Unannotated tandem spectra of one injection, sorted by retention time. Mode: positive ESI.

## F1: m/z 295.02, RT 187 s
51.10 <1>, 55.45 <1>, 90.64 <1>, 91.06 <1>, 113.32 <1>, 122.98 <1>, 132.99 <1>, 165.01 <6>, 189.03 <2>, 208.85 <1>,
211.03 <1>, 213.14 <1>, 219.11 <1>, 223.11 <2>, 233.00 <8>, 234.01 <20>, 235.01 <4>, 236.00 <3>, 240.90 <1>, 255.28 <1>,
264.98 <2>, 265.63 <1>, 269.08 <1>, 279.99 <20>, 280.04 <1>, 281.00 <5>, 281.99 <2>, 282.18 <1>, 283.00 <2>, 287.91 <1>,
289.36 <1>, 293.17 <1>, 294.93 <1>, 294.97 <1>, 295.02 <100>, 295.10 <1>

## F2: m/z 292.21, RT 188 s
77.28 <7>, 78.65 <8>, 114.95 <8>, 132.00 <9>, 149.72 <7>, 165.01 <19>, 170.48 <8>, 220.10 <7>, 233.00 <32>, 234.01 <100>,
234.10 <6>, 237.96 <6>, 247.02 <8>, 251.51 <9>, 259.01 <8>, 264.97 <5>, 269.13 <7>, 269.31 <8>, 273.21 <8>, 276.03 <7>,
279.99 <66>, 280.04 <7>, 281.00 <7>, 292.24 <10>

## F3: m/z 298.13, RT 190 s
107.09 <8>, 123.02 <7>, 129.07 <10>, 153.07 <5>, 155.08 <7>, 157.07 <11>, 166.08 <8>, 180.99 <7>, 183.08 <7>, 184.07 <8>,
197.15 <7>, 201.19 <7>, 204.94 <10>, 221.04 <7>, 226.96 <8>, 231.11 <7>, 234.01 <11>, 237.00 <7>, 239.05 <14>, 247.39 <7>,
257.05 <11>, 257.25 <5>, 258.10 <9>, 258.18 <6>, 259.34 <11>, 267.09 <19>, 275.26 <9>, 279.23 <9>, 281.00 <17>, 281.07 <8>,
281.98 <7>, 296.12 <6>, 296.19 <7>, 298.12 <100>, 298.31 <16>

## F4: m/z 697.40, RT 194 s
91.68 <5>, 120.08 <6>, 133.99 <5>, 135.05 <5>, 143.05 <8>, 199.32 <6>, 202.04 <6>, 218.16 <17>, 219.16 <5>, 237.09 <7>,
240.04 <5>, 240.14 <32>, 241.16 <11>, 242.15 <7>, 271.04 <5>, 285.86 <5>, 299.93 <4>, 360.19 <100>, 360.29 <6>, 361.20 <23>,
362.20 <5>, 363.20 <5>, 367.07 <5>, 422.15 <4>, 469.34 <5>, 509.97 <5>, 576.32 <8>, 672.91 <4>

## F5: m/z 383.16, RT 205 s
139.12 <4>, 159.63 <4>, 192.42 <5>, 212.01 <5>, 215.19 <6>, 229.07 <4>, 243.11 <9>, 253.05 <4>, 257.11 <7>, 257.14 <5>,
258.13 <11>, 259.13 <11>, 261.14 <4>, 266.07 <6>, 267.08 <9>, 268.08 <7>, 269.08 <6>, 270.04 <5>, 270.09 <5>, 272.10 <6>,
279.08 <11>, 280.09 <11>, 281.10 <11>, 282.11 <5>, 283.10 <7>, 294.11 <7>, 297.11 <5>, 311.14 <4>, 337.11 <18>, 338.12 <10>,
339.11 <10>, 339.15 <5>, 340.11 <4>, 341.18 <5>, 383.04 <4>, 383.15 <100>

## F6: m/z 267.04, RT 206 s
58.56 <2>, 104.06 <2>, 136.59 <2>, 139.58 <2>, 151.50 <2>, 152.79 <2>, 154.06 <3>, 171.02 <2>, 197.03 <2>, 198.04 <5>,
200.02 <2>, 201.76 <2>, 203.06 <4>, 205.50 <2>, 219.48 <2>, 220.00 <2>, 222.06 <2>, 223.05 <2>, 227.02 <2>, 228.03 <3>,
234.05 <5>, 235.06 <25>, 236.06 <3>, 237.07 <2>, 239.01 <2>, 242.13 <2>, 246.02 <5>, 246.98 <2>, 247.03 <35>, 247.99 <2>,
248.03 <4>, 248.07 <2>, 249.03 <3>, 250.03 <2>, 255.25 <2>, 267.03 <100>

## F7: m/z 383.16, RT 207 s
106.03 <5>, 115.18 <5>, 229.06 <5>, 229.07 <5>, 232.11 <5>, 248.09 <5>, 256.23 <6>, 258.13 <9>, 259.13 <12>, 260.14 <8>,
261.57 <6>, 266.07 <13>, 267.01 <6>, 267.08 <43>, 268.07 <5>, 269.08 <11>, 277.06 <5>, 278.07 <5>, 279.08 <5>, 280.09 <15>,
281.09 <16>, 282.10 <23>, 283.13 <5>, 284.10 <5>, 294.11 <14>, 295.11 <12>, 302.14 <8>, 323.09 <10>, 337.11 <50>, 338.12 <9>,
339.12 <10>, 340.11 <6>, 351.96 <6>, 355.13 <6>, 383.15 <100>, 383.25 <6>

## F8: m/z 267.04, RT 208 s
87.28 <2>, 100.34 <2>, 113.11 <2>, 116.93 <2>, 130.06 <2>, 141.06 <2>, 154.08 <2>, 158.98 <2>, 171.03 <2>, 172.03 <2>,
180.04 <2>, 198.04 <4>, 199.03 <2>, 201.47 <2>, 203.05 <2>, 205.01 <2>, 221.07 <2>, 222.05 <3>, 223.06 <2>, 225.08 <2>,
228.03 <3>, 234.05 <3>, 235.06 <15>, 236.07 <4>, 236.56 <2>, 244.96 <2>, 245.02 <3>, 246.01 <2>, 247.03 <22>, 248.03 <5>,
249.02 <4>, 251.21 <2>, 251.34 <2>, 265.01 <2>, 267.03 <100>, 267.16 <2>

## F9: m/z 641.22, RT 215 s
229.06 <100>, 230.07 <13>, 231.07 <3>, 247.07 <4>, 248.08 <2>, 435.13 <14>, 436.14 <8>

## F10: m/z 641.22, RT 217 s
100.93 <3>, 177.11 <3>, 229.03 <3>, 229.06 <100>, 230.07 <20>, 247.08 <7>, 267.03 <3>, 346.86 <4>, 350.81 <3>, 352.93 <3>,
365.02 <3>, 421.80 <3>, 426.14 <3>, 435.14 <17>, 435.82 <3>, 436.14 <5>, 437.14 <3>, 441.03 <3>, 463.86 <3>, 500.73 <3>

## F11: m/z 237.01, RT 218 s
48.11 <8>, 53.61 <7>, 96.01 <6>, 103.05 <6>, 122.02 <6>, 124.00 <4>, 137.01 <5>, 138.02 <6>, 149.01 <6>, 150.02 <6>,
164.03 <7>, 166.02 <6>, 170.77 <8>, 177.05 <7>, 202.03 <5>, 205.92 <6>, 208.01 <6>, 235.02 <100>, 235.13 <5>, 237.01 <16>

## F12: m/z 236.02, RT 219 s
50.12 <33>, 50.66 <43>, 84.31 <34>, 91.03 <29>, 94.42 <54>, 101.95 <30>, 122.06 <39>, 135.05 <30>, 138.02 <30>, 139.03 <29>,
149.02 <32>, 149.06 <36>, 150.02 <36>, 153.10 <32>, 158.96 <40>, 164.03 <31>, 166.02 <48>, 167.92 <33>, 176.03 <42>, 180.50 <39>,
192.99 <21>, 195.91 <38>, 198.14 <39>, 208.00 <35>, 236.01 <100>

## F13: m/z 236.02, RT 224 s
119.83 <35>, 122.01 <28>, 122.06 <53>, 122.07 <35>, 135.05 <25>, 138.03 <48>, 149.02 <26>, 150.02 <100>, 164.03 <28>, 165.03 <27>,
166.02 <24>, 167.02 <32>, 180.71 <32>, 185.93 <34>, 192.99 <28>, 209.00 <30>, 210.02 <26>, 211.93 <31>, 213.93 <26>, 219.13 <32>,
234.25 <37>, 236.02 <70>

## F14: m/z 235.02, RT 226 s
45.13 <5>, 65.34 <5>, 87.20 <4>, 96.02 <5>, 108.97 <4>, 122.06 <5>, 123.06 <4>, 136.36 <4>, 150.03 <6>, 152.08 <4>,
152.94 <5>, 166.02 <8>, 166.09 <4>, 166.97 <4>, 168.02 <4>, 179.08 <4>, 180.09 <4>, 181.00 <4>, 182.96 <4>, 188.47 <4>,
190.89 <4>, 192.99 <5>, 193.09 <5>, 194.01 <5>, 195.91 <4>, 203.04 <4>, 203.09 <5>, 208.01 <12>, 216.94 <4>, 216.98 <5>,
224.51 <5>, 233.11 <17>, 233.15 <4>, 234.96 <5>, 235.02 <100>, 235.13 <7>

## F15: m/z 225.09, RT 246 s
48.74 <4>, 60.79 <3>, 75.79 <4>, 87.05 <4>, 96.52 <3>, 98.06 <3>, 98.14 <3>, 118.70 <3>, 139.72 <3>, 143.94 <3>,
146.13 <3>, 149.07 <3>, 151.05 <3>, 151.08 <3>, 152.07 <4>, 157.79 <3>, 164.46 <3>, 172.12 <3>, 172.96 <3>, 176.07 <3>,
177.07 <12>, 178.08 <90>, 178.22 <3>, 178.60 <3>, 178.93 <3>, 179.05 <4>, 179.09 <100>, 179.15 <3>, 180.09 <20>, 181.09 <3>,
181.38 <3>, 184.99 <4>, 197.10 <3>, 207.08 <22>, 208.08 <5>, 225.09 <10>

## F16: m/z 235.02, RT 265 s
135.05 <9>, 136.06 <6>, 163.08 <7>, 165.90 <7>, 166.02 <7>, 169.09 <7>, 171.94 <7>, 176.04 <5>, 176.96 <9>, 182.96 <9>,
208.00 <10>, 234.88 <9>, 235.01 <100>, 235.08 <7>, 235.13 <17>, 235.14 <14>, 235.21 <14>

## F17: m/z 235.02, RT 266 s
122.06 <13>, 124.58 <9>, 131.16 <9>, 132.22 <7>, 135.05 <7>, 135.93 <6>, 136.05 <6>, 139.38 <7>, 153.86 <9>, 166.02 <6>,
166.98 <6>, 173.10 <7>, 180.51 <9>, 186.97 <6>, 195.90 <7>, 195.95 <7>, 199.98 <8>, 206.13 <7>, 212.96 <6>, 214.91 <7>,
219.95 <7>, 224.00 <6>, 225.02 <8>, 233.01 <5>, 233.08 <6>, 234.79 <8>, 234.92 <8>, 235.02 <100>, 235.13 <29>, 235.17 <6>

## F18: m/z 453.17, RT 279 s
65.95 <3>, 107.97 <3>, 134.08 <4>, 165.09 <3>, 221.90 <4>, 293.24 <3>, 303.20 <3>, 311.09 <3>, 405.87 <3>, 409.80 <3>,
453.17 <100>

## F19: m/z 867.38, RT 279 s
198.30 <4>, 300.88 <4>, 328.94 <4>, 354.24 <5>, 437.20 <4>, 438.20 <3>, 440.93 <4>, 451.01 <4>, 453.17 <100>, 454.17 <38>,
455.17 <14>, 456.17 <5>, 456.29 <3>, 699.74 <4>, 705.76 <4>, 736.24 <4>, 779.91 <5>, 838.56 <4>

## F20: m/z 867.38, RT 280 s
437.20 <5>, 452.76 <6>, 453.17 <100>, 454.05 <5>, 454.17 <31>, 454.30 <4>, 455.16 <32>, 456.16 <5>, 456.85 <5>, 699.20 <7>,
720.82 <5>, 759.83 <6>, 762.81 <5>, 788.87 <5>

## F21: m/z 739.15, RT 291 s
94.42 <3>, 139.01 <5>, 207.45 <4>, 244.03 <4>, 294.63 <4>, 336.08 <4>, 354.09 <4>, 356.08 <3>, 361.07 <3>, 362.23 <4>,
380.07 <100>, 381.07 <38>, 382.06 <41>, 382.72 <4>, 383.07 <5>, 383.78 <4>, 384.07 <6>, 391.20 <3>, 476.99 <3>, 477.75 <3>,
538.03 <3>, 599.68 <4>, 677.90 <3>

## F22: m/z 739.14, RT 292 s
166.09 <4>, 216.02 <4>, 226.96 <3>, 322.42 <3>, 336.07 <3>, 338.08 <3>, 351.19 <3>, 361.06 <3>, 375.37 <4>, 376.06 <3>,
380.07 <100>, 381.07 <25>, 382.06 <28>, 382.91 <4>, 383.07 <5>, 384.07 <2>, 385.59 <2>, 396.03 <4>, 402.04 <6>, 459.11 <3>,
478.99 <3>, 479.96 <4>, 621.83 <4>, 653.94 <2>, 690.61 <4>

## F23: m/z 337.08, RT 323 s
103.04 <4>, 200.95 <4>, 218.93 <6>, 225.15 <4>, 291.00 <4>, 298.02 <4>, 321.21 <4>, 332.87 <4>, 335.23 <4>, 337.07 <100>,
337.23 <4>

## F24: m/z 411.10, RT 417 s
80.47 <3>, 145.94 <2>, 291.84 <3>, 301.15 <3>, 305.87 <3>, 306.99 <4>, 313.13 <3>, 336.87 <3>, 371.15 <4>, 389.31 <3>,
392.20 <3>, 404.28 <2>, 408.14 <3>, 408.17 <3>, 409.17 <3>, 409.25 <3>, 411.09 <100>, 411.21 <4>

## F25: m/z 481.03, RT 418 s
95.88 <3>, 117.06 <3>, 138.02 <2>, 151.01 <3>, 152.06 <2>, 158.97 <2>, 167.99 <2>, 186.04 <3>, 205.22 <3>, 214.70 <2>,
220.00 <4>, 223.27 <3>, 235.01 <100>, 235.08 <2>, 236.02 <10>, 237.01 <9>, 238.03 <4>, 247.01 <42>, 248.02 <8>, 249.01 <3>,
250.01 <2>, 291.07 <4>, 365.14 <3>, 411.11 <4>, 433.19 <3>, 465.42 <3>

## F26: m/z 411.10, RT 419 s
64.76 <2>, 75.41 <2>, 140.07 <2>, 197.99 <3>, 206.26 <2>, 209.03 <2>, 275.25 <2>, 280.04 <2>, 282.81 <2>, 288.66 <2>,
301.14 <8>, 302.14 <2>, 314.22 <2>, 319.13 <2>, 321.13 <3>, 324.52 <2>, 338.26 <2>, 343.88 <2>, 354.66 <2>, 371.17 <3>,
372.16 <2>, 379.53 <2>, 408.17 <3>, 409.28 <2>, 409.38 <5>, 410.94 <3>, 411.09 <100>, 411.31 <3>

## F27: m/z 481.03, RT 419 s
45.69 <2>, 59.80 <2>, 74.99 <2>, 94.47 <3>, 95.07 <2>, 99.52 <2>, 104.11 <3>, 107.97 <2>, 132.41 <2>, 144.98 <2>,
146.28 <2>, 148.35 <2>, 166.02 <2>, 187.90 <2>, 192.99 <2>, 220.00 <10>, 229.30 <2>, 232.15 <3>, 232.71 <3>, 234.47 <2>,
234.62 <2>, 235.01 <100>, 236.02 <14>, 237.01 <11>, 237.70 <2>, 247.01 <54>, 248.02 <6>, 248.43 <3>, 249.01 <2>, 371.16 <2>,
481.37 <2>

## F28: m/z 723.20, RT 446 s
158.94 <7>, 226.95 <7>, 326.90 <8>, 493.17 <8>, 528.94 <8>, 558.76 <9>, 643.76 <7>, 703.07 <8>, 721.48 <7>, 723.20 <100>,
723.30 <9>

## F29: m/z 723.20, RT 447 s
216.93 <8>, 226.95 <6>, 305.24 <7>, 397.05 <6>, 405.87 <5>, 425.32 <5>, 441.88 <6>, 456.84 <5>, 500.92 <5>, 550.75 <5>,
567.25 <6>, 581.84 <6>, 640.20 <5>, 654.83 <5>, 679.67 <5>, 686.31 <5>, 723.20 <100>, 723.30 <8>

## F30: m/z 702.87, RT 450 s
129.98 <12>, 135.06 <13>, 138.38 <12>, 235.13 <11>, 242.08 <100>, 243.08 <11>, 263.05 <11>, 308.19 <10>, 318.12 <13>, 332.12 <61>,
333.12 <8>, 341.19 <11>, 348.11 <14>, 361.87 <13>, 364.09 <28>, 366.11 <16>, 397.07 <10>, 398.08 <29>, 430.90 <21>, 431.93 <10>,
456.15 <9>, 458.64 <18>, 556.17 <10>, 560.15 <8>, 566.88 <10>, 571.18 <7>, 595.50 <11>, 608.99 <11>, 656.79 <10>, 685.23 <11>,
694.49 <11>

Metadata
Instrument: maXis
Preparation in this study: Compounds in DMSO at 10 mM, pooled from plate wells, analysed by LC-MS/MS on a maXis qTOF.
Run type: standard
Source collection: NIH clinical collection plate
Material: pooled drug library compounds in DMSO
Extract: DMSO
Study: FDA(Selleckchemicals) NIHcollectionIandII
